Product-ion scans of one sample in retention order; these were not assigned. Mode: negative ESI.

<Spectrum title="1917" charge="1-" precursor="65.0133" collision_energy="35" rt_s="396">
<masses>58.935 65.013</masses>
<heights>8 999</heights>
</Spectrum>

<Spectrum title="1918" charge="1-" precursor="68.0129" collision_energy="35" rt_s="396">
<masses>50.002 61.648 64.813 65.997 68.013</masses>
<heights>362 19 17 33 999</heights>
</Spectrum>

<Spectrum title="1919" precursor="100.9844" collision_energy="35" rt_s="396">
<masses>57.033 72.901 73.028 83.013</masses>
<heights>999 28 64 104</heights>
</Spectrum>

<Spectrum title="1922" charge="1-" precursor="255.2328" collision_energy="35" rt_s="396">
<masses>255.233</masses>
<heights>999</heights>
</Spectrum>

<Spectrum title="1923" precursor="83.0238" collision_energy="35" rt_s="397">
<masses>55.018 64.074 71.013 75.909 83.024</masses>
<heights>447 7 64 8 999</heights>
</Spectrum>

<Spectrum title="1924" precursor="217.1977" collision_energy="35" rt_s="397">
<masses>57.982 63.912 65.008 75.899 113.855 158.050</masses>
<heights>818 887 821 999 963 874</heights>
</Spectrum>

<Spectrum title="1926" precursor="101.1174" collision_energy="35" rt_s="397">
<masses>57.033 73.028 83.013 99.121</masses>
<heights>999 106 84 45</heights>
</Spectrum>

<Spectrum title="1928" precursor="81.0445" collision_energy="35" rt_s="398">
<masses>64.018 65.013 81.045</masses>
<heights>53 189 999</heights>
</Spectrum>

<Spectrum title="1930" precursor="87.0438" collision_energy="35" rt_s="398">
<masses>54.540 66.672 66.795 69.516 72.700 76.074 78.177 79.393 80.230 87.044</masses>
<heights>18 20 19 26 18 18 19 18 20 999</heights>
</Spectrum>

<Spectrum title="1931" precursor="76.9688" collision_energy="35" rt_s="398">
<masses>59.966 59.984 76.969</masses>
<heights>33 16 999</heights>
</Spectrum>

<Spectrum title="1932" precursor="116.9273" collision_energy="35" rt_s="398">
<masses>52.027 57.008 61.979 71.049 73.028 90.009 99.008 99.044 99.925 115.039 116.927</masses>
<heights>6 6 6 166 482 6 32 13 197 12 999</heights>
</Spectrum>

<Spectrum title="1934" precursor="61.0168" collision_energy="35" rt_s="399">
<masses>60.992</masses>
<heights>999</heights>
</Spectrum>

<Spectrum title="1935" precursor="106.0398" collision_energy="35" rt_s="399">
<masses>59.995 64.018 65.013 70.001 79.029 79.876 106.040</masses>
<heights>33 92 135 5 9 5 999</heights>
</Spectrum>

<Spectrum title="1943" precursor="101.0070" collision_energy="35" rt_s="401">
<masses>55.018 57.033 73.028 83.013</masses>
<heights>35 999 104 104</heights>
</Spectrum>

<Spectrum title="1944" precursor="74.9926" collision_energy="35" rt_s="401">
<masses>59.966 74.993</masses>
<heights>36 999</heights>
</Spectrum>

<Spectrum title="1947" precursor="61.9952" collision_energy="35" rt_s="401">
<masses>61.987 61.995</masses>
<heights>999 325</heights>
</Spectrum>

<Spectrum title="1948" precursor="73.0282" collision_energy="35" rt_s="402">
<masses>73.028</masses>
<heights>999</heights>
</Spectrum>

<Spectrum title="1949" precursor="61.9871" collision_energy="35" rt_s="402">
<masses>60.992 61.987 61.995</masses>
<heights>5 999 309</heights>
</Spectrum>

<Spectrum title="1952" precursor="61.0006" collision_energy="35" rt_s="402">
<masses>60.992</masses>
<heights>999</heights>
</Spectrum>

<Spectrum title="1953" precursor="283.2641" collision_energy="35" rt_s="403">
<masses>283.264</masses>
<heights>999</heights>
</Spectrum>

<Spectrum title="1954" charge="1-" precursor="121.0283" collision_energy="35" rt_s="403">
<masses>65.997 72.911 93.033 94.992 121.028</masses>
<heights>401 96 617 189 999</heights>
</Spectrum>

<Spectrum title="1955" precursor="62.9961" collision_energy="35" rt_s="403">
<masses>62.996</masses>
<heights>999</heights>
</Spectrum>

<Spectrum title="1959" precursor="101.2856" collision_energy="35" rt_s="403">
<masses>55.018 57.033 62.919 73.028</masses>
<heights>48 999 46 78</heights>
</Spectrum>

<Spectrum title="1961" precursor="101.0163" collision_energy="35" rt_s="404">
<masses>55.018 57.033 73.028 83.013</masses>
<heights>74 999 137 115</heights>
</Spectrum>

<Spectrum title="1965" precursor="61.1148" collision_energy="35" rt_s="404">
<masses>60.992</masses>
<heights>999</heights>
</Spectrum>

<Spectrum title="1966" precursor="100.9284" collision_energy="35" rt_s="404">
<masses>57.033 61.015 73.028 83.013</masses>
<heights>999 34 83 100</heights>
</Spectrum>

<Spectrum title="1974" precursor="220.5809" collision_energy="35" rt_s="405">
<masses>56.994 76.997 103.982 127.075 133.977 141.003 164.084 205.123 207.138</masses>
<heights>460 490 446 478 511 999 515 961 685</heights>
</Spectrum>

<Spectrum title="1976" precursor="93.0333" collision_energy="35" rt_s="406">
<masses>65.013 65.039 65.997 70.031 70.048 73.010 74.990 82.943 93.033</masses>
<heights>14 16 9 7 7 36 23 6 999</heights>
</Spectrum>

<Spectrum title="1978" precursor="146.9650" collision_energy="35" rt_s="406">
<masses>61.987 63.069 74.024 75.027 82.968 85.048 85.114 86.887 91.029 99.027 105.044 117.037 119.024</masses>
<heights>999 20 34 37 21 25 18 19 23 24 27 26 38</heights>
</Spectrum>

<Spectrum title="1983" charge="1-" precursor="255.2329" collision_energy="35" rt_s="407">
<masses>255.233</masses>
<heights>999</heights>
</Spectrum>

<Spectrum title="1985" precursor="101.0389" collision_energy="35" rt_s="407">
<masses>57.033 73.028 83.013</masses>
<heights>999 104 79</heights>
</Spectrum>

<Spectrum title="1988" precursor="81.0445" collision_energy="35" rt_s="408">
<masses>64.018 65.013 81.045</masses>
<heights>62 202 999</heights>
</Spectrum>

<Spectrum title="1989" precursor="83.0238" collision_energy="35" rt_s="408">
<masses>55.018 58.922 71.013 83.024</masses>
<heights>265 7 51 999</heights>
</Spectrum>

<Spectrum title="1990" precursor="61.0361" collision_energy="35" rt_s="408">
<masses>60.992</masses>
<heights>999</heights>
</Spectrum>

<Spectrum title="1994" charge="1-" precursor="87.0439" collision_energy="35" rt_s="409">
<masses>50.412 55.222 55.282 58.313 70.195 73.198 73.275 75.939 77.634 87.044</masses>
<heights>16 15 15 16 16 19 20 22 18 999</heights>
</Spectrum>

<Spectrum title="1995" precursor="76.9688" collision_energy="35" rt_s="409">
<masses>59.966 59.984 76.969</masses>
<heights>32 37 999</heights>
</Spectrum>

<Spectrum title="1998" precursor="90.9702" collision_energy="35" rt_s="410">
<masses>50.002 59.013 59.966 61.894 62.021 64.018 74.990 75.961 90.970</masses>
<heights>171 77 101 35 30 91 828 124 999</heights>
</Spectrum>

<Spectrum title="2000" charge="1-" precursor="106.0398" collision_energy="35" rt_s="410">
<masses>59.995 64.018 65.013 79.029 106.040</masses>
<heights>28 111 145 7 999</heights>
</Spectrum>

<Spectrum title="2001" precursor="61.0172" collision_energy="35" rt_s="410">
<masses>60.992</masses>
<heights>999</heights>
</Spectrum>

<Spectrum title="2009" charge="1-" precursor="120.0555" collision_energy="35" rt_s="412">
<masses>57.058 61.987 65.013 75.916 80.963 103.919 111.988 120.056</masses>
<heights>25 58 28 22 23 29 24 999</heights>
</Spectrum>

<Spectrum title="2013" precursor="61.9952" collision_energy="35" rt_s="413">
<masses>61.987 61.995</masses>
<heights>999 253</heights>
</Spectrum>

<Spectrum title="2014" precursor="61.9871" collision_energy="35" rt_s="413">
<masses>61.987 61.995</masses>
<heights>999 321</heights>
</Spectrum>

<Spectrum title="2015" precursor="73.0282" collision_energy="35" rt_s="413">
<masses>72.992 73.028</masses>
<heights>5 999</heights>
</Spectrum>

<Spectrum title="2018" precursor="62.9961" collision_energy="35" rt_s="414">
<masses>62.996</masses>
<heights>999</heights>
</Spectrum>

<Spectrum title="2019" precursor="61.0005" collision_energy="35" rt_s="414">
<masses>60.992</masses>
<heights>999</heights>
</Spectrum>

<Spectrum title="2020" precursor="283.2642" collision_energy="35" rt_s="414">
<masses>283.264</masses>
<heights>999</heights>
</Spectrum>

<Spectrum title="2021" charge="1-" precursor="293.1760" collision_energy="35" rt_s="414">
<masses>61.987 71.013 79.956 82.058 85.093 96.959 125.058 192.115 193.160 220.147 221.154 223.160 236.105 293.178</masses>
<heights>37 77 23 19 19 27 20 52 24 435 999 19 780 302</heights>
</Spectrum>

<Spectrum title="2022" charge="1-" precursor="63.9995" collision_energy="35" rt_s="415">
<masses>63.961 63.991 63.999</masses>
<heights>45 999 337</heights>
</Spectrum>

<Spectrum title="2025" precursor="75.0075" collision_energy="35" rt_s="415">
<masses>59.966 75.008</masses>
<heights>183 999</heights>
</Spectrum>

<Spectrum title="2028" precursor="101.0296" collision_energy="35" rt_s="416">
<masses>57.033 72.890 73.028 83.013</masses>
<heights>999 32 89 87</heights>
</Spectrum>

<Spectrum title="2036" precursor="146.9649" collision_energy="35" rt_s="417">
<masses>57.975 61.987 65.013 71.032 74.024 75.027 79.112 80.026 82.040 83.013 101.958 105.045 117.038 119.024</masses>
<heights>16 999 22 14 44 21 17 14 14 17 17 35 22 31</heights>
</Spectrum>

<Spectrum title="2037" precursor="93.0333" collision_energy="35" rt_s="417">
<masses>59.047 65.013 65.038 65.997 73.010 74.990 93.033</masses>
<heights>6 39 23 17 44 12 999</heights>
</Spectrum>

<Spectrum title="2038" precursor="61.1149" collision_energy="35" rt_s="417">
<masses>60.992</masses>
<heights>999</heights>
</Spectrum>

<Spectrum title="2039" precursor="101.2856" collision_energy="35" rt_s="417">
<masses>57.033 73.028 83.013</masses>
<heights>999 68 121</heights>
</Spectrum>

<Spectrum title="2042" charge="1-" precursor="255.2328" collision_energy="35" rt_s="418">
<masses>255.233</masses>
<heights>999</heights>
</Spectrum>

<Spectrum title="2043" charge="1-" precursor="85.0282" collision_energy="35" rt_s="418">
<masses>55.018 57.033 71.013 75.879 85.028</masses>
<heights>161 309 30 13 999</heights>
</Spectrum>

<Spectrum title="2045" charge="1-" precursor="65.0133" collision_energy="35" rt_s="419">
<masses>61.065 65.013</masses>
<heights>6 999</heights>
</Spectrum>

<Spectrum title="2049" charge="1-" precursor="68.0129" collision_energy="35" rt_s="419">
<masses>50.002 51.898 52.490 65.678 65.997 68.013</masses>
<heights>393 13 12 14 20 999</heights>
</Spectrum>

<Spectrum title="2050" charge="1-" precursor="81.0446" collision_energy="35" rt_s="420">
<masses>64.018 65.013 81.045</masses>
<heights>47 180 999</heights>
</Spectrum>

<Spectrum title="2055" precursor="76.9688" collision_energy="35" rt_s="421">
<masses>59.966 59.984 76.969</masses>
<heights>29 36 999</heights>
</Spectrum>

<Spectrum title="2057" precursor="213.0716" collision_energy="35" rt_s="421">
<masses>63.961 64.969 65.968 92.049 93.053 136.043 137.046 141.001 142.004 147.100 148.112 149.116 156.012 157.015</masses>
<heights>445 999 73 160 160 126 67 185 221 346 46 572 84 112</heights>
</Spectrum>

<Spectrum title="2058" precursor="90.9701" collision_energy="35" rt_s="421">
<masses>50.002 59.013 59.966 64.018 74.990 75.961 90.970</masses>
<heights>301 59 129 96 775 131 999</heights>
</Spectrum>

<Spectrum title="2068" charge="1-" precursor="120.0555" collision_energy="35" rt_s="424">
<masses>61.987 65.013 79.029 87.879 103.919 111.912 120.056</masses>
<heights>23 33 72 27 42 33 999</heights>
</Spectrum>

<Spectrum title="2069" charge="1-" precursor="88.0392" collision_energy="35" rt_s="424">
<masses>53.102 57.654 60.379 69.558 69.563 75.825 88.037 88.039</masses>
<heights>142 141 145 154 176 145 166 999</heights>
</Spectrum>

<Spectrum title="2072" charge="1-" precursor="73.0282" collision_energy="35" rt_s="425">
<masses>73.028</masses>
<heights>999</heights>
</Spectrum>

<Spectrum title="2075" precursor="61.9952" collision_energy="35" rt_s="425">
<masses>61.987 61.995</masses>
<heights>999 308</heights>
</Spectrum>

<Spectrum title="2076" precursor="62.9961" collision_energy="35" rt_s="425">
<masses>60.992 62.996</masses>
<heights>5 999</heights>
</Spectrum>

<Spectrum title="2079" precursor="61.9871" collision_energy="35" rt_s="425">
<masses>61.987 61.995</masses>
<heights>999 293</heights>
</Spectrum>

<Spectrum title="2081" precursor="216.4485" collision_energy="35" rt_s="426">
<masses>66.965 68.964 68.969 76.913 127.165 144.008 148.112</masses>
<heights>418 429 334 212 274 999 381</heights>
</Spectrum>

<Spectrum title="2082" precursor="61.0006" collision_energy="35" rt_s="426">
<masses>60.992</masses>
<heights>999</heights>
</Spectrum>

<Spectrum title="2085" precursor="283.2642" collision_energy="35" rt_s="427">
<masses>283.264</masses>
<heights>999</heights>
</Spectrum>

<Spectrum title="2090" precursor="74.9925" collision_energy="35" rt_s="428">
<masses>59.966 72.992 74.993</masses>
<heights>24 6 999</heights>
</Spectrum>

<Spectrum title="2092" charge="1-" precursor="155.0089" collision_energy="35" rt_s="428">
<masses>78.972 79.980 92.049 93.959 111.019 155.009</masses>
<heights>38 38 480 11 999 17</heights>
</Spectrum>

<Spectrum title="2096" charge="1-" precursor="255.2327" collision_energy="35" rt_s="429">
<masses>255.233</masses>
<heights>999</heights>
</Spectrum>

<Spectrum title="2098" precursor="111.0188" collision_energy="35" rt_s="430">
<masses>58.029 67.029 76.918 111.019</masses>
<heights>15 30 14 999</heights>
</Spectrum>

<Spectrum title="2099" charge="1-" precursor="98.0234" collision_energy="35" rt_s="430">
<masses>70.029 75.913 75.928 75.971 81.952 98.024</masses>
<heights>65 30 38 37 38 999</heights>
</Spectrum>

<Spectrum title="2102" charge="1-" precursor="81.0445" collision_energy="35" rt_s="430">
<masses>64.018 65.013 81.045</masses>
<heights>58 211 999</heights>
</Spectrum>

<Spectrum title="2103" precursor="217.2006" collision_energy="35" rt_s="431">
<masses>63.955 116.933 134.124 145.012</masses>
<heights>870 929 771 999</heights>
</Spectrum>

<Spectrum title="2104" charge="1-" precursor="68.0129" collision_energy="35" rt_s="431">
<masses>50.002 50.419 52.606 57.965 63.882 64.188 64.790 65.997 68.013</masses>
<heights>314 15 15 14 16 16 16 37 999</heights>
</Spectrum>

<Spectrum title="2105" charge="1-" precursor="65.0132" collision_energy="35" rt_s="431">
<masses>59.948 65.013</masses>
<heights>9 999</heights>
</Spectrum>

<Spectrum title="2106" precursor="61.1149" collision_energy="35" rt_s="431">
<masses>60.992</masses>
<heights>999</heights>
</Spectrum>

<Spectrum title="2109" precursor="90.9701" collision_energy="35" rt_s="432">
<masses>50.002 59.013 59.966 63.965 64.018 74.990 75.961 84.898 90.970</masses>
<heights>189 63 82 24 63 705 102 21 999</heights>
</Spectrum>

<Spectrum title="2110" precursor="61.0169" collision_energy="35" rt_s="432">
<masses>60.992</masses>
<heights>999</heights>
</Spectrum>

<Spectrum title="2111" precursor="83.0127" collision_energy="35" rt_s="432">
<masses>55.018 71.013 83.013</masses>
<heights>274 35 999</heights>
</Spectrum>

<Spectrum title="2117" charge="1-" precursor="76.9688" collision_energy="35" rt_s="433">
<masses>59.966 59.984 76.969</masses>
<heights>29 20 999</heights>
</Spectrum>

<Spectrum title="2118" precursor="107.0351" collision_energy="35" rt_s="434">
<masses>59.897 64.005 65.013 65.997 66.009 103.919 107.035</masses>
<heights>16 40 816 24 41 35 999</heights>
</Spectrum>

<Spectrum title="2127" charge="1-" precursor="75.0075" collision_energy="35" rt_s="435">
<masses>59.966 72.992</masses>
<heights>999 364</heights>
</Spectrum>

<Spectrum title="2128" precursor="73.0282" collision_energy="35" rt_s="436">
<masses>72.992 73.028</masses>
<heights>7 999</heights>
</Spectrum>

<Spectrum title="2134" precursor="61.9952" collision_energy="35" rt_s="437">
<masses>61.987 61.995</masses>
<heights>999 323</heights>
</Spectrum>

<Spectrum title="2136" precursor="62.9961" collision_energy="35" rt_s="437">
<masses>62.996</masses>
<heights>999</heights>
</Spectrum>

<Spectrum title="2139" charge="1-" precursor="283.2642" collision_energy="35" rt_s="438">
<masses>283.264</masses>
<heights>999</heights>
</Spectrum>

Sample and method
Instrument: Q Exactive
Sample: material: standard mix of compounds in water; run type: standard; method: HILIC negative mode DDA; chromatography: HILIC; SeQuant ZIC- pHILIC (150 x 2.1mm,5um); sample source: Standards
Project: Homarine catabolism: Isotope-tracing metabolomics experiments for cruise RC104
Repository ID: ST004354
